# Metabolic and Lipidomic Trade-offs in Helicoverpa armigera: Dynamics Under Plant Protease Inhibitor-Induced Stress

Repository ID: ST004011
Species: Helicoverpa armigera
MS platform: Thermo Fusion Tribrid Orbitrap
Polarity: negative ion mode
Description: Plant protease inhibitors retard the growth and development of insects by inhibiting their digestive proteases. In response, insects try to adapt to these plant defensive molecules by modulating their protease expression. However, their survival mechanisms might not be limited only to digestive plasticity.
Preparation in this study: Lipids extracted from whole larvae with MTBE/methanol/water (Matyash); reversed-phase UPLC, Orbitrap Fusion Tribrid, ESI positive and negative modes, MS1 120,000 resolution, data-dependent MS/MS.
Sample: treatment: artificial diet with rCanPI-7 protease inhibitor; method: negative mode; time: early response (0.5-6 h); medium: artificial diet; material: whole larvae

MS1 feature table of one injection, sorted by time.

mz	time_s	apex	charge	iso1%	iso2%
797.4915	579	8.1e4	1	43	-
865.4786	579	5.2e4	1	51	-
933.4660	579	3.6e4	1	50	-
381.3374	579	2.2e4	-	-	-
840.5005	579	2.0e4	-	-	-
697.4931	579	1.9e4	-	-	-
862.5821	579	1.8e4	1	47	-
405.3374	579	1.7e4	-	-	-
719.4735	579	1.5e4	-	-	-
1137.4280	579	1.4e4	-	-	-
787.4625	579	1.3e4	-	-	-
923.4371	579	9.8e3	-	-	-
780.5188	581	7.6e4	1	44	-
959.4816	581	7.6e4	1	46	-
551.3746	581	6.3e4	1	39	-
745.4919	581	5.9e4	-	-	-
813.4790	581	3.1e4	1	66	-
537.4526	581	3.0e4	1	48	-
881.4664	581	2.4e4	1	60	-
1163.4438	581	2.3e4	1	56	-
663.4819	581	2.3e4	1	39	-
1017.4409	581	1.6e4	-	-	-
687.5670	581	1.5e4	-	-	-
869.5186	581	1.3e4	-	-	-
1085.4289	581	1.2e4	-	-	-
1027.4691	582	4.9e4	1	48	-
723.5093	582	4.9e4	1	56	28
828.4807	582	3.6e4	1	50	-
1095.4560	582	3.5e4	1	56	-
547.4371	582	3.4e4	1	49	-
778.4644	582	3.4e4	1	51	-
747.5296	582	2.3e4	-	-	-
766.5027	582	2.1e4	-	-	-
949.4537	582	2.1e4	-	-	-
896.4682	582	1.9e4	1	56	-
846.4514	582	1.7e4	-	-	-
964.4554	582	1.3e4	-	-	-
914.4385	582	9.9e3	-	-	-
747.4866	582	9.8e3	-	-	-
866.5167	584	7.4e4	1	42	13
701.5000	584	7.1e4	1	41	12
846.5872	584	4.7e4	1	42	-
934.5040	584	4.0e4	1	42	-
984.5198	584	3.3e4	1	56	-
807.5034	584	2.9e4	1	54	-
446.3766	584	2.9e4	-	-	-
589.4477	584	2.9e4	1	38	-
743.5337	584	2.7e4	1	35	-
651.3551	584	2.4e4	-	-	-
643.5312	584	2.1e4	-	-	-
760.5132	584	2.0e4	1	40	-
564.4620	584	1.9e4	1	46	-
1052.5077	584	1.8e4	-	-	-
669.4886	584	1.8e4	-	-	-
731.4879	584	1.7e4	-	-	-
621.5098	584	1.7e4	-	-	-
744.5245	584	1.1e4	-	-	-
821.4071	584	1.1e4	-	-	-
709.4280	584	1.0e4	-	-	-
838.5222	584	9.6e3	-	-	-
845.5190	586	6.1e4	1	50	-
916.5326	586	5.5e4	1	53	14
563.4684	586	2.6e4	-	-	-
567.3729	586	2.3e4	-	-	-
519.4058	586	2.1e4	-	-	-
673.5276	586	2.0e4	-	-	-
727.5163	586	1.3e4	-	-	-
614.5005	586	1.3e4	-	-	-
903.4319	586	1.2e4	-	-	-
794.4515	588	9.1e4	1	46	29
699.4696	588	8.5e4	1	33	-
862.4386	588	6.3e4	1	50	-
1076.4292	588	5.4e4	1	56	-
930.4267	588	4.5e4	-	-	-
767.4573	588	3.8e4	-	-	-
1144.4167	588	3.5e4	1	44	-
525.4526	588	2.4e4	-	-	-
998.4133	588	2.3e4	-	-	-
835.4441	588	1.9e4	-	-	-
866.4511	588	1.7e4	-	-	-
799.4938	588	1.5e4	-	-	-
820.4547	588	1.4e4	-	-	-
888.4418	588	1.3e4	-	-	-
609.4291	588	9.6e3	-	-	-
311.2956	588	9.6e3	-	-	-
699.5428	589	5.2e4	1	45	-
736.5326	589	4.7e4	1	52	-
526.4474	589	3.7e4	-	-	-
641.4405	589	1.6e4	1	35	-
637.5166	595	9.2e4	1	40	-
643.4826	595	4.6e4	-	-	-
716.5291	595	2.5e4	-	-	-
206.1361	595	1.9e4	-	-	-
732.5221	595	1.8e4	-	-	-
841.5346	595	1.7e4	1	61	-
903.5131	595	1.6e4	-	-	-
954.5034	595	1.6e4	-	-	-
908.5060	595	1.3e4	-	-	-
976.4934	595	1.0e4	-	-	-
597.5110	595	9.6e3	-	-	-
938.5249	595	9.4e3	-	-	-
764.5194	597	3.2e4	1	33	-
568.4583	597	2.7e4	1	36	-
725.5577	597	2.0e4	1	63	-
710.5105	597	1.1e4	-	-	-
882.5037	599	5.8e4	1	50	36
842.4261	599	2.6e4	-	-	-
1018.4797	599	2.6e4	1	49	-
1022.4899	599	1.1e4	-	-	-
950.4916	600	3.5e4	1	52	36
653.5006	600	2.1e4	1	37	-
644.4858	600	1.8e4	-	-	-
750.5485	600	1.2e4	-	-	-
741.4810	602	2.9e4	1	36	-
660.4616	602	2.1e4	-	-	-
709.5064	602	1.9e4	-	-	-
661.4937	602	1.5e4	-	-	-
855.5095	604	6.5e4	1	45	-
1096.4949	604	6.4e4	1	63	-
1164.4826	604	3.7e4	1	56	19
820.5728	604	3.3e4	1	48	-
669.4512	604	2.8e4	1	41	-
1037.4813	604	1.5e4	1	50	-
991.4838	604	1.4e4	1	70	-
1086.4666	604	1.3e4	-	-	-
777.4937	604	1.2e4	-	-	-
809.4685	604	1.2e4	-	-	-
652.4566	604	1.2e4	-	-	-
683.4668	604	9.7e3	-	-	-
925.5193	604	9.2e3	-	-	-
619.4571	606	9.0e4	1	43	8
679.5162	606	7.6e4	1	41	11
724.4926	606	7.5e4	1	39	11
675.5324	606	7.1e4	1	43	-
951.5223	606	4.8e4	1	49	14
749.5453	606	3.5e4	-	-	-
969.4940	606	3.5e4	1	46	-
687.4446	606	2.6e4	-	-	-
1019.5099	606	2.1e4	1	42	-
1189.7566	606	2.0e4	1	81	-
766.4650	606	1.5e4	-	-	-
755.4312	606	1.0e4	-	-	-
881.4782	608	6.7e4	1	40	13
633.4991	608	5.7e4	1	33	-
754.4648	608	4.4e4	1	44	-
889.5300	608	3.9e4	1	46	-
949.4656	608	3.1e4	1	44	-
1191.7708	608	2.3e4	-	-	-
822.4528	608	1.9e4	1	45	-
1017.4530	608	1.7e4	-	-	-
763.4541	608	1.5e4	1	48	-
803.4623	608	1.4e4	-	-	-
792.4803	608	1.3e4	-	-	-
900.5607	608	1.3e4	-	-	-
819.5051	608	1.0e4	-	-	-
957.5175	608	9.4e3	-	-	-
829.5328	610	8.5e4	1	42	11
811.5143	610	3.7e4	1	42	23
897.5206	610	3.5e4	1	54	-
880.5330	610	3.0e4	1	49	-
742.5040	610	2.5e4	1	40	-
849.4351	610	2.4e4	1	48	-
669.4863	610	1.8e4	1	48	-
917.4942	610	1.6e4	1	57	-
528.4640	610	1.2e4	-	-	-
890.4394	610	1.2e4	-	-	-
703.4308	610	1.1e4	-	-	-
709.5747	610	9.4e3	-	-	-
995.5098	611	8.6e4	1	48	17
1063.4972	611	5.0e4	1	51	21
781.4472	611	4.6e4	1	38	-
757.5376	611	4.0e4	-	-	-
723.4977	611	3.4e4	-	-	-
1131.4851	611	2.6e4	1	54	-
577.4631	611	2.2e4	-	-	-
597.3833	611	1.8e4	1	47	-
965.5083	611	1.6e4	1	54	-
751.5163	611	1.5e4	-	-	-
859.4859	611	1.3e4	-	-	-
985.4809	611	1.3e4	-	-	-
699.5084	611	1.2e4	-	-	-
437.3250	611	1.1e4	-	-	-
433.3689	611	1.1e4	-	-	-
598.5049	611	1.1e4	-	-	-
694.4909	611	1.1e4	-	-	-
352.2680	611	9.3e3	-	-	-
742.5399	613	7.6e4	1	43	8
756.5195	613	7.0e4	-	-	-
248.9606	613	5.0e4	-	-	-
839.5061	613	3.3e4	1	42	-
854.5182	613	3.0e4	-	-	-
768.5196	613	2.7e4	1	45	-
635.4429	613	2.0e4	1	46	-
667.4718	613	1.6e4	1	57	-
787.5626	613	1.4e4	-	-	-
894.5154	613	1.4e4	-	-	-
948.5210	613	1.3e4	-	-	-
907.4937	613	1.2e4	-	-	-
405.2033	613	1.0e4	-	-	-
917.4232	613	1.0e4	-	-	-
316.9479	615	9.1e4	-	-	-
384.9355	615	7.5e4	-	-	-
452.9230	615	7.0e4	-	-	-
720.4989	615	6.1e4	1	43	-
852.5021	615	4.5e4	1	52	-
520.9106	615	4.5e4	-	-	-
978.4920	615	4.4e4	1	50	-
588.8981	615	2.9e4	-	-	-
525.4532	615	2.4e4	-	-	-
840.5400	615	1.9e4	-	-	-
306.9192	615	1.7e4	-	-	-
374.9066	615	1.6e4	-	-	-
442.8942	615	1.6e4	-	-	-
510.8816	615	1.4e4	-	-	-
922.5034	615	1.2e4	-	-	-
871.5551	615	1.1e4	-	-	-
766.4991	615	1.0e4	-	-	-
378.9185	615	1.0e4	-	-	-
656.8860	615	9.9e3	-	-	-
910.5045	617	9.0e4	1	42	-
721.5525	617	8.0e4	1	46	-
808.5154	617	3.5e4	1	52	-
645.4537	617	2.8e4	-	-	-
1046.4790	617	2.3e4	-	-	-
984.4426	617	2.1e4	1	43	-
916.5272	617	1.3e4	-	-	-
345.1043	617	1.1e4	-	-	-
539.4686	617	9.4e3	-	-	-
570.4749	619	8.9e4	1	29	-
782.5348	619	8.9e4	1	48	-
936.5209	619	6.3e4	-	-	-
725.4864	619	5.3e4	1	50	-
542.4352	619	3.8e4	-	-	-
916.4558	619	3.6e4	1	52	-
623.4907	619	2.6e4	1	50	-
582.4746	619	2.6e4	1	42	-
878.2180	619	1.7e4	-	-	-
877.2165	619	1.7e4	-	-	-
1078.4459	619	1.6e4	-	-	-
473.4221	619	1.5e4	-	-	-
603.5005	619	1.3e4	-	-	-
655.5162	619	1.2e4	-	-	-
395.3535	619	1.1e4	-	-	-
597.4752	619	1.1e4	-	-	-
553.4663	620	5.7e4	-	-	-
796.4688	620	5.6e4	-	-	-
540.4642	620	4.6e4	1	40	-
722.5150	620	4.4e4	-	-	-
640.4806	620	4.0e4	1	28	-
864.4563	620	2.9e4	-	-	-
587.4453	620	2.5e4	-	-	-
770.4528	620	2.3e4	-	-	-
681.5342	620	2.3e4	-	-	-
757.5214	620	1.7e4	-	-	-
527.3387	620	9.7e3	-	-	-
739.4605	624	3.8e4	-	-	-
876.5784	624	2.8e4	1	48	-
822.4749	624	2.3e4	-	-	-
712.5320	626	3.8e4	-	-	-
736.5002	627	6.7e4	-	-	-
206.6430	627	5.8e4	-	-	-
732.5917	627	2.9e4	-	-	-
738.4414	627	2.6e4	1	58	-
790.6003	627	1.4e4	-	-	-
738.4203	627	9.9e3	-	-	-
833.6685	629	6.5e4	1	49	-
621.4757	629	6.0e4	1	59	-
820.5417	629	4.6e4	-	-	-
206.8901	629	4.2e4	-	-	-
595.4599	629	4.2e4	1	31	-
767.5439	629	3.6e4	-	-	-
687.5109	629	3.5e4	-	-	-
206.8931	629	2.2e4	-	-	-
715.5669	629	2.2e4	1	36	-
759.5188	629	1.7e4	-	-	-
826.3245	629	1.6e4	-	-	-
743.5511	629	1.5e4	-	-	-
207.1400	629	1.3e4	-	-	-
868.5723	629	1.2e4	1	78	-
870.5907	629	1.1e4	-	-	-
906.6172	629	1.1e4	-	-	-
645.4759	629	9.2e3	-	-	-
827.5034	631	8.4e4	1	60	-
206.7672	631	5.8e4	-	-	-
565.4855	631	4.3e4	1	35	-
910.5237	631	2.6e4	1	48	-
856.5729	631	1.5e4	-	-	-
559.4745	631	1.4e4	1	48	-
826.8106	631	1.2e4	-	-	-
685.4847	633	4.3e4	1	36	-
977.7682	633	2.8e4	-	-	-
827.4773	633	2.1e4	-	-	-
206.6447	633	1.9e4	-	-	-
898.5635	633	1.5e4	-	-	-
873.5491	633	1.4e4	-	-	-
766.5118	633	9.4e3	-	-	-
833.6464	634	1.4e4	-	-	-
761.5667	634	1.2e4	-	-	-
624.4955	634	1.1e4	-	-	-
711.5002	636	6.9e4	-	-	-
1173.7652	636	2.0e4	1	76	-
555.4925	636	9.7e3	-	-	-
671.4680	638	6.4e4	1	36	-
772.5598	638	4.4e4	1	47	-
845.5544	638	2.2e4	-	-	-
790.5169	638	1.9e4	1	42	-
956.5184	638	1.8e4	-	-	-
728.5204	638	1.7e4	-	-	-
647.5167	638	1.5e4	1	52	-
720.5027	638	1.0e4	-	-	-
721.5029	640	2.0e4	-	-	-
662.4794	640	1.1e4	1	58	-
826.7064	640	9.9e3	-	-	-
861.5027	642	2.3e4	-	-	-
894.4988	642	1.6e4	-	-	-
1175.7790	643	4.4e4	1	91	33
843.5496	643	3.8e4	1	41	-
826.6394	643	3.4e4	-	-	-
698.4874	643	2.7e4	-	-	-
861.6000	643	2.1e4	-	-	-
735.5283	643	1.2e4	1	50	-
903.5269	643	1.0e4	-	-	-
813.5430	645	6.6e4	1	43	-
856.5340	645	5.6e4	1	49	-
659.4826	645	2.5e4	-	-	-
891.5478	645	2.4e4	1	46	-
881.5298	645	1.4e4	1	39	-
846.5543	645	1.3e4	1	46	-
884.5201	647	6.4e4	1	51	29
581.5084	647	3.7e4	-	-	-
771.5682	647	3.2e4	-	-	-
665.5494	647	2.6e4	1	47	-
942.4730	647	2.3e4	1	34	-
756.4817	647	2.2e4	1	42	-
758.5368	647	2.2e4	1	47	-
623.5280	647	1.5e4	-	-	-
451.3415	647	1.5e4	-	-	-
508.4742	647	1.0e4	-	-	-
544.4516	649	8.3e4	1	37	28
689.5260	649	7.2e4	1	48	9
1030.5252	649	7.2e4	1	53	17
584.4911	649	6.8e4	1	42	-
586.4622	649	6.8e4	1	35	32
550.4854	649	5.4e4	1	41	-
696.4991	649	4.7e4	1	45	-
794.4977	649	3.4e4	-	-	-
795.4888	649	3.3e4	1	49	-
997.5274	649	3.1e4	1	44	-
647.4895	649	2.7e4	1	67	-
1098.5123	649	2.5e4	1	55	-
952.5093	649	2.1e4	-	-	-
872.5673	649	1.7e4	-	-	-
735.5682	649	1.7e4	1	58	-
664.4789	649	1.6e4	-	-	-
616.5174	649	1.5e4	-	-	-
848.4700	649	1.2e4	-	-	-
863.4766	649	1.2e4	-	-	-
717.4729	649	1.2e4	-	-	-
361.1641	649	1.1e4	-	-	-
729.5574	649	1.1e4	-	-	-
640.5171	649	1.0e4	-	-	-
978.5141	649	9.2e3	-	-	-
697.4839	651	6.6e4	-	-	-
849.5518	651	5.7e4	-	-	-
816.5699	651	5.7e4	1	23	-
882.5503	651	4.7e4	-	-	-
760.5155	651	4.0e4	1	46	27
571.4707	651	3.3e4	1	28	-
765.5791	651	3.1e4	1	44	-
790.5015	651	2.8e4	1	46	-
815.5109	651	2.2e4	1	32	-
447.3853	651	1.9e4	-	-	-
762.5764	651	1.9e4	-	-	-
842.5564	651	1.8e4	-	-	-
579.4433	651	1.3e4	-	-	-
950.5388	651	1.2e4	-	-	-
625.4161	651	1.2e4	-	-	-
842.5226	651	1.1e4	-	-	-
563.4699	651	1.1e4	-	-	-
635.5039	651	9.8e3	-	-	-
887.5677	652	5.2e4	1	51	16
769.5128	652	1.6e4	1	58	-
703.5675	652	1.6e4	-	-	-
840.4536	652	1.3e4	-	-	-
613.4806	652	1.1e4	-	-	-
756.5637	652	1.0e4	1	49	-
605.5171	654	5.7e4	1	41	-
772.4685	654	4.9e4	1	42	-
750.5275	654	4.8e4	1	36	48
918.4724	654	4.4e4	-	-	-
691.5647	654	4.0e4	1	60	-
854.5195	654	3.7e4	-	-	-
824.5483	654	3.4e4	1	46	-
777.5051	654	2.7e4	1	70	-
770.5364	654	2.2e4	-	-	-
708.8749	654	2.1e4	-	-	-
720.2194	654	2.0e4	-	-	-
615.4774	654	1.8e4	1	37	-
932.6343	654	1.6e4	-	-	-
844.4655	654	1.5e4	-	-	-
